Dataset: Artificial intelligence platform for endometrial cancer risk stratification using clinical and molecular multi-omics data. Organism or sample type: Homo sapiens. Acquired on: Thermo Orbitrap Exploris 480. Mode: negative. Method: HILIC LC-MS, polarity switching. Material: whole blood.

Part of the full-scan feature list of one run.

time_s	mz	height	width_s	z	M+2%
321	180.067	1.2e8	7	1	-
322	116.072	1.8e8	7	1	-
322	360.130	1.8e7	6	1	3
322	179.056	1.4e7	11	1	2
322	296.135	9.2e6	6	1	5
322	113.024	1.7e7	13	-	-
324	135.030	8.9e7	11	1	1
325	215.033	1.1e8	11	1	33
326	292.140	9.6e6	6	1	2
326	72.993	9.6e6	8	1	-
326	187.072	9.7e6	5	1	-
328	173.057	1.4e8	5	1	1
328	255.087	1.2e8	5	1	1
328	211.098	3.5e7	5	1	1
332	182.057	5.6e7	6	1	1
332	367.105	1.4e7	19	-	-
333	114.056	9.1e7	7	1	-
333	165.041	3.0e7	3	1	2
334	256.991	1.1e7	3	-	-
335	167.021	2.4e8	7	1	1
335	335.049	3.3e7	6	1	2
336	145.014	5.4e7	6	1	1
336	101.024	3.6e7	7	1	1
337	357.031	1.3e7	6	1	2
341	135.030	5.4e7	5	1	1
341	113.024	1.1e7	5	1	-
343	122.072	1.1e7	6	1	-
344	89.024	3.5e7	10	-	-
345	102.056	1.1e7	7	1	-
363	686.811	1.7e7	19	1	53
363	588.834	1.4e7	21	1	47
363	784.788	1.3e7	17	1	65
363	88.040	3.8e7	2	1	-
363	882.765	9.1e6	15	1	68
365	156.991	2.2e8	22	1	8
365	352.945	5.5e7	16	1	22
365	450.922	4.7e7	16	-	-
365	254.968	2.1e7	18	1	15
365	548.899	2.1e7	15	1	37
365	646.876	1.5e7	13	1	46
365	452.920	1.3e7	15	1	13
367	186.017	2.8e7	8	-	-
368	88.040	9.0e7	8	1	-
371	216.028	1.5e7	10	1	9
371	118.051	4.6e7	11	1	1
379	173.093	1.0e7	7	1	-
381	118.051	1.6e7	7	-	-
385	74.025	2.9e7	4	-	-
385	195.051	5.8e7	5	1	1
385	315.041	2.6e7	11	1	-
389	117.019	8.0e7	6	1	1
389	73.029	1.5e7	6	1	-
389	183.018	1.5e7	7	1	8
390	329.087	2.4e7	6	1	7
392	145.062	1.9e8	7	1	-
392	127.051	1.9e7	7	1	-
395	154.062	1.1e8	5	1	-
395	104.035	2.9e7	5	1	1
395	141.017	4.2e7	2	-	-
396	272.086	1.1e7	3	1	-
397	227.065	2.0e7	4	1	-
397	186.038	1.4e7	3	1	-
399	403.000	1.7e7	11	1	8
399	754.973	1.0e7	9	1	13
399	567.006	2.0e7	17	1	12
399	485.003	1.9e7	16	1	-
400	89.024	1.2e7	23	-	-
401	492.990	1.1e7	17	-	-
402	250.031	2.3e7	5	1	-
402	649.009	2.0e7	17	1	-
402	168.028	1.6e7	6	-	-
402	414.037	1.3e7	5	1	-
402	332.034	1.2e7	6	1	-
402	496.040	9.5e6	5	1	-
402	328.984	9.3e6	18	-	-
403	578.043	9.8e6	5	1	-
404	410.987	1.3e7	18	-	-
404	660.046	9.0e6	5	-	-
407	141.017	9.0e8	32	1	-
407	731.012	1.6e7	16	-	-
408	387.026	5.7e8	21	1	3
408	469.029	4.0e8	17	1	4
408	305.023	3.9e8	22	1	-
408	551.032	3.3e8	14	1	4
408	633.035	2.7e8	13	1	5
408	715.038	2.1e8	13	1	6
408	223.020	1.3e8	22	1	-
408	797.041	8.7e7	12	1	8
408	879.044	5.5e7	11	1	7
408	738.999	4.9e7	15	1	6
408	821.002	4.8e7	15	1	-
408	903.005	4.4e7	14	1	7
408	961.047	3.5e7	11	1	-
408	985.008	3.2e7	13	1	12
408	1067.011	2.4e7	12	1	-
408	1043.049	2.1e7	10	1	13
408	1149.014	1.4e7	10	-	-
408	70.338	1.2e7	13	-	-
408	1125.053	1.2e7	11	1	12
408	79.449	9.0e6	13	-	-
411	656.996	3.4e7	16	1	-
411	574.993	1.9e7	17	-	-
415	909.056	1.3e7	5	1	29
415	362.982	1.0e7	3	-	-
415	116.972	9.3e6	5	-	-
416	417.038	1.5e8	5	1	14
416	499.041	8.4e7	5	1	15
416	663.047	7.7e7	5	1	18
416	581.044	7.1e7	5	1	14
416	745.050	4.6e7	5	1	23
416	201.025	2.2e7	5	1	13
416	827.053	2.1e7	5	1	26
416	447.035	1.3e7	5	1	16
416	851.014	1.2e7	6	1	-
416	335.035	1.6e8	5	1	14
416	313.053	1.0e8	5	1	12
416	156.023	1.5e7	5	2	-
416	693.058	9.9e6	4	1	39
416	933.017	9.5e6	6	1	-
422	528.957	1.5e7	5	1	5
422	610.960	1.2e7	6	1	9
422	364.951	2.3e7	5	1	5
422	255.047	1.6e7	17	1	-
422	446.954	1.6e7	5	1	-
423	200.945	4.1e7	5	1	5
423	282.948	4.0e7	5	1	5
423	96.960	3.9e7	5	-	-
426	277.042	5.3e7	6	1	1
426	255.060	3.3e7	6	1	1
426	215.067	2.7e7	6	1	-
426	359.045	2.2e7	6	1	2
426	441.048	1.7e7	6	1	-
426	233.078	1.2e7	6	1	-
426	523.051	1.2e7	7	1	-
438	89.024	1.5e7	23	-	-
439	333.059	2.0e7	3	1	-
439	154.062	1.6e7	3	1	-
439	260.998	1.5e7	3	1	10
440	439.032	1.5e7	3	-	-
440	239.017	1.0e7	3	-	-
440	357.029	4.6e7	4	1	-
440	515.018	1.6e7	3	-	-
441	335.047	1.0e8	5	1	-
441	433.015	4.3e7	4	1	-
442	687.066	1.9e7	9	1	-
442	649.120	1.4e7	7	1	-
443	313.065	2.9e8	9	1	2
443	665.085	4.8e7	7	1	6
443	627.138	3.5e7	6	-	-
443	225.086	1.5e7	7	-	-
443	269.076	1.3e7	8	-	-
443	311.019	9.6e6	7	-	-
444	643.103	1.2e8	5	1	8
444	203.104	3.9e7	7	-	-
444	605.156	3.8e7	5	1	-
444	157.098	1.7e7	7	-	-
444	333.023	1.4e7	7	-	-
444	185.093	9.0e6	7	-	-
444	291.083	9.1e9	7	1	2
444	329.030	5.5e8	8	1	2
444	247.093	2.4e8	7	1	2
444	273.073	1.9e8	7	1	-
444	164.012	1.8e8	7	2	-
444	621.121	1.4e8	5	1	8
444	659.068	7.7e7	5	1	6
444	681.049	5.3e7	6	1	6
444	159.114	3.6e7	7	1	-
444	215.067	3.4e7	7	1	-
444	973.140	2.0e7	5	1	-
444	187.072	2.0e7	7	-	-
444	951.157	1.8e7	5	1	-
444	72.772	1.8e7	7	-	-
444	935.193	1.3e7	4	1	-
444	233.078	1.2e7	8	-	-
445	703.032	2.1e7	8	-	-
445	1011.086	1.3e7	4	1	-
445	995.122	1.2e7	6	1	-
445	957.174	1.0e7	5	1	-
445	329.532	9.2e6	5	-	-
446	989.105	9.2e6	6	1	-
447	351.012	1.8e8	9	1	-
447	340.021	1.8e7	8	2	-
447	725.014	9.4e6	9	-	-
448	433.015	3.9e7	5	1	-
448	191.020	2.0e8	3	1	2
448	343.995	3.3e7	5	1	-
448	111.009	2.7e7	3	-	-
448	515.018	1.1e7	4	-	-
449	357.029	2.3e7	6	1	2
450	141.017	1.4e8	15	1	1
450	305.023	8.9e6	15	1	-
456	78.959	1.5e7	6	-	-
458	89.024	1.5e7	17	-	-
460	96.970	2.5e7	13	-	-
461	78.959	1.5e7	5	-	-
469	96.970	2.7e7	18	-	-
469	78.959	1.6e7	21	-	-
471	89.024	1.4e7	23	-	-
489	89.024	1.3e7	9	-	-
491	141.017	4.3e7	16	-	-
510	141.017	2.4e7	12	-	-
522	89.024	1.6e7	3	-	-
524	89.024	1.9e7	3	-	-
525	89.024	1.7e7	5	-	-
532	89.024	1.9e7	3	-	-
533	343.994	6.8e7	12	1	2
533	131.083	1.3e7	9	1	1
534	89.024	2.0e7	2	-	-
538	89.024	2.1e7	8	1	-
549	89.024	2.2e7	8	-	-
552	145.098	3.8e7	8	1	-
553	89.024	2.4e7	4	1	-
558	89.024	2.3e7	7	-	-
583	89.024	2.1e7	13	-	-
588	89.024	2.0e7	10	-	-
612	89.024	1.1e7	22	-	-
652	343.995	2.3e7	26	-	-
668	94.981	2.4e7	71	-	-
671	76.970	9.1e6	14	-	-
